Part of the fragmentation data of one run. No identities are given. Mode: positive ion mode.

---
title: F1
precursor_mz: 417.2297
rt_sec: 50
m_z: [119.048, 129.102, 136.075, 137.077, 147.044, 169.134, 181.098, 239.151, 240.135, 286.176]
ab: [95, 347, 999, 122, 114, 172, 97, 84, 119, 90]

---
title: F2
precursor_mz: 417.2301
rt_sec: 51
m_z: [91.054, 119.048, 129.101, 136.075, 137.078, 147.043, 169.133, 181.096, 239.149, 240.134]
ab: [105, 112, 341, 999, 97, 108, 157, 100, 105, 135]

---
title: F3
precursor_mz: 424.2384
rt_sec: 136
m_z: [119.047, 129.101, 136.075, 137.076, 147.043, 169.131, 181.097, 239.150, 240.133, 300.190]
ab: [110, 240, 999, 115, 136, 144, 136, 101, 86, 95]

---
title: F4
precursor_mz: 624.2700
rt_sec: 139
m_z: [136.075, 157.097, 177.087, 185.092, 187.071, 274.140, 275.143, 437.202, 540.006, 622.030]
ab: [550, 105, 156, 234, 72, 999, 131, 73, 75, 815]

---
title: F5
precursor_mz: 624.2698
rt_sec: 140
m_z: [136.075, 157.097, 159.076, 177.087, 185.092, 187.071, 274.140, 275.143, 437.203, 622.029]
ab: [658, 136, 80, 171, 268, 81, 999, 137, 67, 233]

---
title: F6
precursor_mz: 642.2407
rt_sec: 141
m_z: [136.075, 177.087, 185.092, 274.139, 530.223, 531.227, 581.164, 584.229, 631.204, 632.205]
ab: [238, 107, 172, 705, 999, 157, 119, 108, 848, 238]

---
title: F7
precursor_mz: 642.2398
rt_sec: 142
m_z: [136.075, 185.091, 274.139, 275.144, 530.222, 531.226, 581.165, 584.232, 631.203, 632.205]
ab: [300, 156, 729, 119, 999, 168, 106, 123, 932, 267]

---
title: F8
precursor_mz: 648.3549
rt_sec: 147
m_z: [117.102, 200.139, 201.122, 211.108, 221.113, 228.134, 229.137, 286.139, 327.203, 428.249]
ab: [113, 91, 92, 152, 140, 999, 133, 74, 270, 129]

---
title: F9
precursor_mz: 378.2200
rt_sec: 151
m_z: [84.078, 104.052, 110.069, 129.101, 136.076, 226.154, 231.124, 266.163, 284.172, 315.202]
ab: [138, 70, 257, 999, 70, 119, 225, 114, 95, 73]

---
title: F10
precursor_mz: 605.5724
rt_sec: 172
m_z: [129.101, 130.105, 136.075, 157.096, 216.134, 217.133, 226.155, 266.161, 310.176, 407.228]
ab: [999, 71, 183, 88, 151, 79, 344, 60, 99, 117]

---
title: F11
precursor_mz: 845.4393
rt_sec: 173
m_z: [136.075, 181.096, 260.160, 264.134, 275.102, 292.129, 293.131, 406.198, 423.223, 424.226]
ab: [492, 270, 160, 103, 132, 999, 159, 133, 767, 195]

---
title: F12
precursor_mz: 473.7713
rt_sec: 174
m_z: [129.101, 132.101, 136.075, 137.078, 147.043, 169.133, 181.096, 197.128, 239.150, 240.134]
ab: [220, 89, 999, 96, 77, 195, 178, 112, 100, 117]

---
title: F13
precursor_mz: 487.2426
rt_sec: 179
m_z: [119.048, 129.102, 136.075, 137.078, 147.043, 181.097, 226.118, 292.129, 390.166, 407.192]
ab: [78, 150, 999, 98, 98, 143, 110, 122, 114, 108]

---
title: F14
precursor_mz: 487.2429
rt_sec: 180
m_z: [119.049, 129.102, 136.075, 137.078, 147.043, 181.097, 226.118, 292.129, 390.166, 407.193]
ab: [90, 143, 999, 92, 102, 127, 112, 119, 105, 98]

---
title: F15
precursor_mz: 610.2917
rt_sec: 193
m_z: [136.075, 165.054, 182.081, 227.114, 237.087, 244.140, 262.071, 279.098, 296.125, 591.289]
ab: [999, 187, 233, 381, 183, 200, 261, 212, 192, 216]

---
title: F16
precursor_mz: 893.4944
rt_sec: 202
m_z: [129.103, 216.098, 226.120, 530.297, 632.379, 632.880, 643.381, 681.914, 682.413, 893.493]
ab: [310, 295, 314, 367, 437, 312, 360, 402, 307, 999]

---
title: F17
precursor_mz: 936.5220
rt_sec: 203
m_z: [173.129, 226.120, 354.216, 524.322, 732.436, 732.939, 781.972, 782.474, 843.499, 936.522]
ab: [119, 104, 162, 107, 211, 162, 270, 228, 115, 999]

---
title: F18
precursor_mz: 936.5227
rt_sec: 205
m_z: [173.130, 226.120, 354.217, 524.325, 732.438, 732.941, 781.973, 782.474, 782.976, 936.522]
ab: [210, 196, 263, 163, 288, 216, 322, 256, 142, 999]

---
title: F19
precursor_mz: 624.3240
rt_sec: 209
m_z: [393.974, 475.996, 477.994, 540.012, 558.022, 622.035]
ab: [22, 20, 43, 102, 35, 999]

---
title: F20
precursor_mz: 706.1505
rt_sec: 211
m_z: [129.103, 144.067, 161.093, 173.130, 198.126, 201.125, 226.121, 354.218, 425.257, 524.326]
ab: [203, 999, 759, 559, 112, 227, 331, 242, 189, 138]

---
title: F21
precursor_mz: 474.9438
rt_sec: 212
m_z: [112.041, 120.081, 130.051, 163.076, 164.083, 167.017, 197.065, 223.080, 240.107, 343.136]
ab: [117, 130, 999, 252, 171, 244, 660, 211, 283, 115]

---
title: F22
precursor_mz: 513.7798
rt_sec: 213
m_z: [136.076, 155.083, 156.078, 183.150, 217.136, 235.146, 337.226, 365.223, 366.218, 423.239]
ab: [999, 255, 493, 138, 377, 212, 252, 152, 136, 166]

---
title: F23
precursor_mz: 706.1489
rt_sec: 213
m_z: [129.103, 130.051, 144.067, 147.078, 161.093, 173.130, 201.125, 226.121, 354.220, 425.255]
ab: [736, 573, 999, 597, 735, 971, 494, 618, 320, 282]

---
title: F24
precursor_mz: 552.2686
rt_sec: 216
m_z: [136.074, 182.079, 183.147, 211.142, 268.163, 292.126, 293.111, 299.136, 327.131, 351.199]
ab: [999, 176, 247, 135, 152, 122, 142, 548, 269, 125]

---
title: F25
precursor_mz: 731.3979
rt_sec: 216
m_z: [130.048, 147.074, 169.131, 185.162, 197.127, 213.158, 241.116, 369.207, 440.247, 539.315]
ab: [387, 626, 999, 850, 527, 415, 305, 428, 433, 327]

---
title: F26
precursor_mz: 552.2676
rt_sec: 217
m_z: [136.073, 165.052, 182.078, 183.147, 211.141, 247.105, 268.162, 293.111, 299.136, 327.130]
ab: [999, 117, 147, 244, 122, 113, 149, 120, 490, 217]

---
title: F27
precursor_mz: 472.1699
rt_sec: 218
m_z: [84.043, 112.038, 130.048, 163.073, 164.080, 197.060, 223.076, 240.102, 306.113, 343.128]
ab: [129, 147, 999, 329, 184, 711, 371, 276, 148, 146]

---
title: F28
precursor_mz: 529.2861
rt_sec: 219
m_z: [120.079, 129.100, 136.073, 165.052, 182.079, 183.147, 244.126, 247.105, 292.125, 293.110]
ab: [992, 612, 999, 420, 479, 349, 234, 205, 265, 233]

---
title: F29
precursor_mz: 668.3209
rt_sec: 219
m_z: [120.079, 136.073, 199.105, 227.100, 228.103, 243.131, 261.141, 283.141, 358.193, 359.196]
ab: [82, 131, 234, 423, 52, 150, 82, 153, 999, 201]

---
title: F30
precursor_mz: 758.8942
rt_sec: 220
m_z: [120.078, 166.083, 173.126, 217.130, 226.116, 227.100, 237.120, 344.177, 345.181, 588.294]
ab: [208, 428, 238, 175, 155, 208, 245, 999, 173, 351]

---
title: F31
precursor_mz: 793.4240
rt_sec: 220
m_z: [120.079, 129.100, 183.146, 292.125, 293.111, 310.135, 339.199, 520.270, 591.306, 793.425]
ab: [254, 231, 329, 508, 500, 429, 313, 568, 223, 999]

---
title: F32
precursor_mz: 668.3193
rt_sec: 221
m_z: [120.078, 136.073, 199.105, 227.099, 228.102, 243.130, 261.140, 283.140, 358.192, 359.195]
ab: [108, 168, 293, 480, 58, 193, 96, 172, 999, 196]

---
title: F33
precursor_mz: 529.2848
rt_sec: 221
m_z: [120.078, 129.100, 136.073, 165.051, 182.078, 183.146, 207.109, 244.125, 247.104, 292.125]
ab: [983, 627, 999, 376, 469, 345, 196, 253, 206, 256]

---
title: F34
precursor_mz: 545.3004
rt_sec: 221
m_z: [130.062, 159.089, 160.092, 170.057, 187.083, 200.135, 204.110, 215.114, 298.114, 315.140]
ab: [86, 999, 114, 379, 188, 89, 343, 91, 279, 398]

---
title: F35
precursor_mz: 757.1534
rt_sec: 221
m_z: [120.078, 129.099, 166.083, 173.126, 201.120, 226.114, 237.119, 354.208, 730.398, 732.419]
ab: [566, 224, 999, 480, 289, 402, 539, 363, 261, 235]

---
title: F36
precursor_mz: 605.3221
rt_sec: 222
m_z: [86.094, 110.069, 129.100, 136.073, 155.079, 159.089, 173.125, 181.094, 183.147, 351.193]
ab: [205, 233, 618, 999, 328, 185, 221, 258, 247, 183]

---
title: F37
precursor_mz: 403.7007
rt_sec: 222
m_z: [70.064, 120.078, 121.081, 141.099, 169.093, 217.129, 219.145, 220.148, 245.109, 247.140]
ab: [147, 999, 77, 149, 113, 239, 451, 89, 325, 291]

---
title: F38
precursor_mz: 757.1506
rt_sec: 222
m_z: [120.078, 129.099, 166.083, 173.125, 201.120, 226.114, 237.118, 354.207, 425.245, 730.394]
ab: [623, 250, 999, 599, 310, 446, 488, 310, 224, 281]

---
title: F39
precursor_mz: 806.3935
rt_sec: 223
m_z: [217.129, 219.145, 245.109, 246.112, 247.139, 392.176, 489.225, 490.229, 560.261, 806.393]
ab: [139, 82, 999, 119, 112, 102, 397, 108, 140, 136]

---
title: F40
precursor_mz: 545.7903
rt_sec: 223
m_z: [120.078, 129.099, 143.114, 199.103, 204.130, 217.129, 227.098, 245.124, 326.165, 351.197]
ab: [475, 263, 285, 334, 402, 999, 926, 344, 509, 449]

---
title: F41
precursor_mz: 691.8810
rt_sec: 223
m_z: [86.094, 110.069, 129.100, 226.114, 355.155, 519.304, 549.637, 549.971, 646.875, 647.374]
ab: [171, 194, 999, 192, 191, 200, 290, 255, 385, 339]

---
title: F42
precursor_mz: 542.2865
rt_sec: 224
m_z: [70.063, 120.077, 129.099, 199.103, 217.128, 219.144, 227.097, 245.122, 247.139, 326.165]
ab: [116, 999, 272, 223, 355, 385, 393, 127, 180, 126]

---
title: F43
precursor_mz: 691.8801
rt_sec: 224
m_z: [129.099, 226.113, 355.155, 519.302, 549.634, 549.970, 550.303, 646.874, 647.375, 662.381]
ab: [999, 363, 293, 349, 475, 521, 298, 735, 539, 320]

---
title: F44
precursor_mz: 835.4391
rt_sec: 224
m_z: [136.072, 243.129, 260.155, 334.169, 371.185, 389.195, 463.209, 576.291, 704.346, 835.438]
ab: [604, 317, 254, 804, 248, 219, 241, 323, 258, 999]

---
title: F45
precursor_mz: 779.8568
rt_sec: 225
m_z: [136.072, 157.093, 166.082, 185.087, 235.138, 253.112, 263.133, 350.163, 351.166, 497.260]
ab: [241, 144, 112, 269, 280, 187, 131, 999, 216, 126]

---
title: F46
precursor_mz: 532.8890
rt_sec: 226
m_z: [120.077, 136.072, 137.076, 183.144, 235.138, 399.667, 400.168, 435.659, 457.670, 458.172]
ab: [96, 999, 97, 96, 281, 107, 54, 76, 106, 59]

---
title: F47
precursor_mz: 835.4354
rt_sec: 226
m_z: [136.072, 240.091, 243.128, 260.154, 334.168, 371.184, 419.255, 576.290, 704.343, 835.438]
ab: [855, 233, 446, 346, 999, 326, 254, 298, 247, 957]

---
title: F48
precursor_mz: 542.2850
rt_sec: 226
m_z: [120.077, 129.099, 136.072, 141.097, 199.103, 217.127, 219.143, 227.096, 235.138, 247.137]
ab: [999, 350, 376, 154, 232, 250, 559, 280, 157, 198]

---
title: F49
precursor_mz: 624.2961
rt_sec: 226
m_z: [475.983, 477.978, 539.992, 558.003, 622.013]
ab: [24, 32, 105, 37, 999]

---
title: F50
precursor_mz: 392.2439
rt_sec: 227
m_z: [86.094, 103.051, 120.077, 121.080, 233.158, 234.161, 245.179, 261.152]
ab: [153, 25, 999, 87, 247, 32, 72, 25]

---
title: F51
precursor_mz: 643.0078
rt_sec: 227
m_z: [86.094, 136.071, 155.077, 175.114, 183.144, 211.138, 249.152, 268.157, 351.193, 530.326]
ab: [205, 999, 354, 215, 328, 210, 591, 262, 301, 241]

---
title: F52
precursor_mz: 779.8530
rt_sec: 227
m_z: [120.077, 136.071, 185.086, 233.158, 234.162, 235.137, 245.179, 261.152, 350.161, 392.243]
ab: [257, 161, 110, 999, 108, 117, 223, 913, 359, 450]

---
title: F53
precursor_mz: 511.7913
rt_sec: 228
m_z: [86.093, 136.070, 185.159, 233.122, 235.136, 239.143, 261.116, 405.718, 406.219, 434.226]
ab: [347, 791, 968, 999, 243, 249, 461, 414, 328, 260]

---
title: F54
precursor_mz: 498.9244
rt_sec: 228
m_z: [120.077, 121.080, 129.098, 141.098, 186.118, 199.102, 217.126, 219.144, 227.096, 247.137]
ab: [999, 144, 421, 201, 164, 176, 286, 431, 306, 159]

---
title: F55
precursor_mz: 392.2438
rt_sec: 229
m_z: [86.094, 103.051, 120.077, 121.080, 132.098, 233.158, 234.161, 245.179]
ab: [173, 30, 999, 100, 21, 193, 26, 54]

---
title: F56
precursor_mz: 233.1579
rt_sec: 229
m_z: [86.093, 103.052, 120.076, 121.079]
ab: [40, 179, 999, 101]

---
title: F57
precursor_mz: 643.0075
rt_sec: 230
m_z: [84.078, 86.093, 110.068, 129.098, 136.071, 155.078, 183.145, 226.113, 243.128, 249.152]
ab: [296, 356, 265, 989, 999, 241, 246, 236, 312, 418]

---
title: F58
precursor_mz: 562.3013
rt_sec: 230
m_z: [86.093, 120.077, 129.099, 136.072, 137.075, 183.144, 185.160, 244.087, 281.143, 339.194]
ab: [199, 521, 261, 999, 94, 266, 175, 134, 163, 99]

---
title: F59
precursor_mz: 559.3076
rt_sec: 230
m_z: [86.094, 120.077, 129.099, 136.072, 144.077, 171.087, 183.144, 185.161, 244.087, 244.124]
ab: [176, 462, 339, 999, 163, 147, 252, 272, 144, 128]

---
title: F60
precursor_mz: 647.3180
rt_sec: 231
m_z: [86.093, 110.068, 129.097, 132.097, 136.071, 159.087, 197.122, 226.114, 242.143, 243.130]
ab: [637, 425, 816, 537, 705, 555, 453, 442, 453, 999]

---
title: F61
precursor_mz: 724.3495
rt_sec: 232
m_z: [86.094, 169.128, 197.123, 215.133, 233.143, 326.162, 475.206, 542.736, 543.236, 570.277]
ab: [185, 513, 471, 232, 999, 675, 225, 289, 207, 198]

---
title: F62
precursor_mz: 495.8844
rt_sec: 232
m_z: [70.063, 86.093, 120.077, 129.097, 136.072, 169.129, 197.123, 201.117, 217.128, 494.257]
ab: [481, 240, 409, 224, 293, 999, 230, 233, 265, 273]

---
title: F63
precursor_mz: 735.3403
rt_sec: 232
m_z: [169.129, 170.132, 197.123, 233.143, 279.126, 326.162, 327.164, 495.883, 496.219, 735.340]
ab: [999, 97, 614, 236, 142, 548, 116, 209, 138, 580]

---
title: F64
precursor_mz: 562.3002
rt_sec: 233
m_z: [86.094, 110.068, 120.077, 129.097, 136.071, 183.144, 226.111, 231.117, 246.158, 339.195]
ab: [243, 329, 303, 353, 999, 239, 228, 399, 154, 138]

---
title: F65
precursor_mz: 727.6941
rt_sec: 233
m_z: [169.129, 187.138, 197.123, 215.133, 233.143, 326.162, 327.163, 475.206, 542.736, 543.238]
ab: [630, 204, 518, 269, 999, 726, 229, 256, 227, 240]

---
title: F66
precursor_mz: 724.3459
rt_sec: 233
m_z: [86.093, 169.127, 197.122, 215.132, 233.141, 326.161, 327.161, 475.203, 542.732, 543.236]
ab: [221, 596, 524, 239, 999, 699, 205, 213, 224, 177]

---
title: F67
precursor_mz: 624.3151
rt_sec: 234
m_z: [110.067, 116.066, 171.070, 189.080, 217.074, 251.142, 477.975, 539.988, 557.999, 622.008]
ab: [60, 97, 38, 51, 94, 31, 45, 104, 36, 999]

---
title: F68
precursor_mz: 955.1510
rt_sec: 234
m_z: [147.071, 228.127, 233.122, 243.102, 261.114, 342.167, 357.139, 470.219, 617.283, 955.152]
ab: [633, 940, 666, 708, 875, 622, 630, 713, 831, 999]

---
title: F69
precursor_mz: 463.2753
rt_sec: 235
m_z: [86.093, 120.076, 121.079, 191.111, 192.114, 219.105, 220.108, 233.157, 245.177, 261.150]
ab: [215, 999, 95, 939, 118, 425, 56, 115, 232, 40]

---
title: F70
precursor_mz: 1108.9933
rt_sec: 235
m_z: [183.142, 211.136, 212.095, 415.219, 416.222, 845.381, 950.925, 951.427, 951.927, 1108.994]
ab: [124, 201, 308, 787, 197, 120, 460, 431, 253, 999]

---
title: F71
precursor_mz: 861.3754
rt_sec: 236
m_z: [136.070, 157.091, 185.085, 253.109, 299.129, 327.123, 328.125, 350.159, 351.162, 426.187]
ab: [177, 95, 220, 158, 381, 517, 107, 999, 219, 154]

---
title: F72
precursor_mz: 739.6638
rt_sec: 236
m_z: [86.093, 146.054, 159.086, 183.143, 188.064, 189.067, 205.090, 211.137, 212.095, 415.219]
ab: [120, 132, 163, 332, 999, 136, 417, 200, 504, 212]

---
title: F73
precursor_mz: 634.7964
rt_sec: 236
m_z: [86.093, 136.069, 228.125, 233.121, 279.124, 280.128, 357.140, 359.190, 470.218, 617.284]
ab: [106, 130, 92, 107, 999, 171, 112, 101, 99, 109]

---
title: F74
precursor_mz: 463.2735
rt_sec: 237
m_z: [86.093, 120.075, 121.079, 132.096, 191.110, 192.113, 219.104, 220.106, 233.155, 245.176]
ab: [215, 999, 80, 34, 823, 109, 332, 45, 99, 189]

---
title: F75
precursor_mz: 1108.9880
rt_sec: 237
m_z: [183.142, 211.136, 212.095, 415.218, 416.221, 845.377, 950.921, 951.423, 951.924, 1108.989]
ab: [126, 191, 321, 782, 190, 122, 462, 410, 247, 999]

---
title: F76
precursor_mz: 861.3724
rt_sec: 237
m_z: [136.070, 157.090, 185.084, 253.108, 299.127, 327.121, 328.124, 350.157, 351.161, 426.185]
ab: [186, 102, 231, 169, 396, 524, 111, 999, 225, 149]

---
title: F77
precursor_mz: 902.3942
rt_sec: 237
m_z: [120.075, 207.105, 227.093, 235.098, 358.183, 359.186, 382.161, 383.164, 521.240, 902.393]
ab: [138, 98, 201, 356, 999, 192, 459, 105, 174, 96]

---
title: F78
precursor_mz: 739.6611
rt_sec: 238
m_z: [86.093, 146.054, 159.085, 183.142, 188.063, 189.066, 205.089, 211.136, 212.094, 415.218]
ab: [132, 138, 173, 337, 999, 129, 443, 215, 536, 217]

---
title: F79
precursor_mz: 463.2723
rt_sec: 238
m_z: [86.093, 110.066, 120.075, 121.077, 191.110, 192.112, 219.104, 231.113, 245.175, 435.252]
ab: [305, 182, 999, 99, 708, 104, 246, 235, 139, 123]

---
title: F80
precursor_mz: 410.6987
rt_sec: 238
m_z: [70.062, 120.075, 141.095, 145.022, 147.037, 177.047, 217.123, 219.140, 247.132, 259.117]
ab: [159, 631, 122, 363, 469, 999, 198, 310, 190, 207]

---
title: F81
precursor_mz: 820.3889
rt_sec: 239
m_z: [120.075, 217.124, 245.117, 247.134, 259.118, 260.121, 318.167, 503.228, 574.263, 820.390]
ab: [99, 94, 86, 89, 999, 107, 75, 234, 98, 105]

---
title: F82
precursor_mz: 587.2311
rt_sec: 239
m_z: [84.041, 120.076, 129.096, 136.070, 137.073, 159.085, 228.124, 299.126, 384.172, 497.250]
ab: [112, 198, 225, 999, 139, 165, 94, 368, 95, 110]

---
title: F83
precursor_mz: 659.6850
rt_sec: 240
m_z: [129.095, 130.058, 159.083, 200.129, 315.129, 439.723, 440.225, 496.260, 539.283, 595.821]
ab: [874, 306, 999, 297, 225, 511, 254, 299, 319, 307]

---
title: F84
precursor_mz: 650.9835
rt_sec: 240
m_z: [120.074, 141.094, 169.088, 199.097, 217.122, 219.137, 227.090, 245.115, 247.131, 326.153]
ab: [999, 150, 217, 162, 356, 897, 369, 179, 506, 199]

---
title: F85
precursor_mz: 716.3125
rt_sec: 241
m_z: [129.095, 136.069, 159.083, 233.116, 261.110, 345.127, 357.134, 442.174, 617.270, 620.810]
ab: [408, 566, 292, 999, 680, 401, 260, 781, 239, 224]

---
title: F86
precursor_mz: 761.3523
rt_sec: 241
m_z: [120.074, 295.125, 323.153, 380.152, 392.172, 410.181, 485.213, 640.332, 673.307, 747.831]
ab: [436, 475, 567, 521, 999, 474, 482, 477, 469, 510]

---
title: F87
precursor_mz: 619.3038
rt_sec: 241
m_z: [120.074, 204.124, 217.123, 219.138, 220.141, 227.091, 245.116, 247.132, 326.155, 351.185]
ab: [823, 154, 319, 999, 151, 429, 213, 566, 341, 254]

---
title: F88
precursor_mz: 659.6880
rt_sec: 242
m_z: [129.095, 130.058, 159.083, 200.129, 231.159, 439.724, 440.226, 496.263, 539.285, 595.825]
ab: [900, 342, 999, 305, 221, 501, 242, 300, 282, 234]

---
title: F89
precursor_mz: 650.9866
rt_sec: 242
m_z: [120.074, 129.095, 141.094, 169.088, 199.098, 217.123, 219.138, 227.091, 247.132, 326.156]
ab: [999, 208, 201, 257, 235, 419, 974, 380, 547, 203]

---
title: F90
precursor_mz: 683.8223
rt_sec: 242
m_z: [120.074, 129.094, 136.068, 199.098, 217.122, 219.138, 227.091, 247.131, 326.155, 372.194]
ab: [774, 297, 246, 337, 314, 999, 763, 781, 360, 577]

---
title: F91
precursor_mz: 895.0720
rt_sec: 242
m_z: [323.155, 392.173, 395.209, 410.184, 491.237, 526.245, 601.305, 640.334, 641.338, 685.789]
ab: [423, 606, 226, 397, 300, 222, 391, 999, 307, 218]

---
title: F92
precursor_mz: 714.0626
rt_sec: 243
m_z: [129.099, 130.062, 159.089, 200.136, 298.113, 315.140, 620.832, 621.334, 677.373, 677.874]
ab: [944, 308, 999, 279, 220, 258, 473, 310, 448, 324]

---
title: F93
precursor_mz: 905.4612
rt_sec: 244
m_z: [217.129, 227.098, 247.138, 344.176, 345.178, 562.291, 588.292, 589.295, 659.329, 905.461]
ab: [115, 164, 97, 999, 168, 118, 580, 198, 179, 264]

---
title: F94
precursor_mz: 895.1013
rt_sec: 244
m_z: [323.166, 392.186, 395.221, 410.197, 491.252, 526.261, 601.324, 640.355, 641.358, 883.423]
ab: [448, 642, 233, 423, 284, 219, 605, 999, 322, 205]

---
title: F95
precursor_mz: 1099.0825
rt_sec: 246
m_z: [233.128, 261.123, 279.135, 280.139, 427.256, 428.261, 442.199, 539.252, 540.256, 1099.083]
ab: [140, 140, 844, 136, 999, 172, 298, 296, 126, 237]

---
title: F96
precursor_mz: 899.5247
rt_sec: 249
m_z: [227.104, 245.129, 315.147, 326.173, 355.236, 491.253, 669.374, 735.375, 768.443, 899.524]
ab: [357, 178, 297, 373, 490, 999, 238, 628, 264, 553]

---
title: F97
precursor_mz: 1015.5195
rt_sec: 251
m_z: [136.075, 227.103, 348.193, 358.199, 467.267, 495.263, 521.263, 630.332, 658.326, 1015.517]
ab: [192, 197, 439, 999, 181, 389, 324, 255, 367, 328]

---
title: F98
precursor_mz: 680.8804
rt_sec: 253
m_z: [70.066, 110.071, 171.077, 189.087, 217.083, 229.156, 230.159, 251.152, 559.238, 672.326]
ab: [60, 94, 59, 82, 177, 999, 135, 63, 53, 52]

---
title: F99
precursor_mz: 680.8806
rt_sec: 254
m_z: [70.065, 110.072, 171.077, 183.150, 189.086, 217.083, 229.156, 230.160, 251.152, 316.152]
ab: [82, 101, 63, 59, 97, 200, 999, 125, 63, 54]

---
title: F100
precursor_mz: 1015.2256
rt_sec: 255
m_z: [228.134, 340.164, 413.239, 453.247, 471.284, 482.227, 567.292, 581.295, 813.414, 814.417]
ab: [356, 427, 261, 247, 414, 430, 326, 673, 999, 438]

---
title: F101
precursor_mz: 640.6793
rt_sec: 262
m_z: [119.049, 136.076, 137.078, 147.043, 169.135, 181.098, 197.128, 275.105, 292.129, 595.327]
ab: [59, 999, 101, 56, 72, 312, 44, 64, 193, 49]

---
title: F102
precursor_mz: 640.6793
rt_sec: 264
m_z: [136.076, 137.079, 147.044, 169.134, 181.098, 197.130, 202.086, 258.077, 275.105, 292.130]
ab: [999, 104, 78, 86, 393, 62, 54, 49, 78, 240]

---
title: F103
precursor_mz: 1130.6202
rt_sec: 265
m_z: [159.093, 228.135, 315.147, 342.180, 359.207, 470.237, 600.282, 617.306, 730.391, 1130.618]
ab: [587, 677, 607, 442, 497, 722, 445, 999, 694, 866]

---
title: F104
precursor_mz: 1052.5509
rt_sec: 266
m_z: [227.104, 326.173, 491.253, 492.256, 570.295, 735.375, 736.378, 806.412, 887.471, 1052.551]
ab: [231, 308, 999, 263, 188, 955, 427, 272, 183, 825]

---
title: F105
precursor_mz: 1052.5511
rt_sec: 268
m_z: [227.104, 326.173, 471.226, 491.253, 492.256, 570.295, 735.375, 736.378, 806.412, 1052.551]
ab: [242, 319, 165, 999, 268, 182, 840, 373, 231, 605]

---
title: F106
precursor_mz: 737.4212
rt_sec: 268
m_z: [183.150, 189.087, 211.145, 217.083, 245.187, 342.241, 343.243, 566.807, 615.332, 615.834]
ab: [604, 132, 534, 351, 186, 999, 214, 118, 221, 164]

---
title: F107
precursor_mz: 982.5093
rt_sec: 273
m_z: [120.081, 226.119, 323.172, 331.163, 395.230, 428.216, 429.219, 442.232, 526.272, 922.470]
ab: [94, 85, 122, 229, 86, 999, 224, 71, 69, 59]

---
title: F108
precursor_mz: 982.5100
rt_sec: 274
m_z: [120.080, 226.119, 323.173, 331.163, 395.232, 428.216, 429.219, 442.232, 526.271, 673.338]
ab: [106, 101, 154, 229, 93, 999, 217, 235, 103, 71]

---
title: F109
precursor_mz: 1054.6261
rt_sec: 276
m_z: [136.076, 227.176, 292.131, 421.174, 441.310, 518.300, 647.343, 648.346, 939.544, 1054.627]
ab: [141, 206, 220, 208, 190, 151, 433, 150, 117, 999]

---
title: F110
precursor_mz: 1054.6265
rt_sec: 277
m_z: [136.076, 199.181, 227.176, 292.131, 421.174, 441.310, 518.300, 647.343, 648.346, 1054.626]
ab: [173, 152, 269, 294, 289, 240, 202, 553, 201, 999]

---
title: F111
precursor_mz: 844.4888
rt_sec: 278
m_z: [183.150, 187.144, 211.145, 215.140, 245.188, 342.240, 343.244, 431.214, 552.379, 844.491]
ab: [406, 999, 452, 492, 121, 964, 225, 149, 116, 159]

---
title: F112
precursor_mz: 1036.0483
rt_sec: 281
m_z: [187.144, 323.172, 392.194, 395.231, 410.205, 428.216, 429.218, 442.233, 491.265, 640.370]
ab: [288, 399, 381, 237, 243, 999, 250, 324, 231, 552]

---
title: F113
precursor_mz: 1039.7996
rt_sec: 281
m_z: [187.144, 226.119, 323.174, 392.194, 410.205, 428.217, 442.231, 526.272, 640.371, 641.373]
ab: [324, 348, 622, 468, 330, 999, 713, 310, 725, 452]

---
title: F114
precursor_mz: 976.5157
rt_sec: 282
m_z: [136.076, 217.134, 235.145, 245.129, 263.140, 340.163, 475.225, 700.363, 709.704, 710.038]
ab: [719, 758, 999, 513, 580, 491, 363, 307, 399, 395]

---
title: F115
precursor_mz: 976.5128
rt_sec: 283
m_z: [136.076, 217.134, 235.145, 245.129, 263.140, 340.163, 475.224, 709.703, 710.037, 710.373]
ab: [775, 758, 999, 507, 588, 515, 398, 382, 380, 304]

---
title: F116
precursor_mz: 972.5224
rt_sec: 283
m_z: [136.076, 217.134, 235.145, 245.129, 263.140, 340.163, 475.226, 700.364, 710.040, 756.904]
ab: [710, 778, 999, 533, 612, 562, 499, 340, 355, 324]

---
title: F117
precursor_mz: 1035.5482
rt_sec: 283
m_z: [120.080, 323.173, 392.194, 395.230, 410.205, 491.263, 526.273, 640.369, 641.372, 922.465]
ab: [187, 380, 494, 168, 287, 282, 190, 999, 323, 137]

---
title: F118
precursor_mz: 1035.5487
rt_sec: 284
m_z: [120.081, 323.173, 392.195, 395.230, 410.205, 491.263, 526.273, 640.369, 641.372, 673.338]
ab: [212, 399, 544, 193, 337, 358, 210, 999, 347, 158]

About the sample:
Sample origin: Mus musculus
Instrument: impact
Method: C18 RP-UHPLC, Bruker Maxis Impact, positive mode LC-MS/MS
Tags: GNPS, Metabolomics, mus musculus
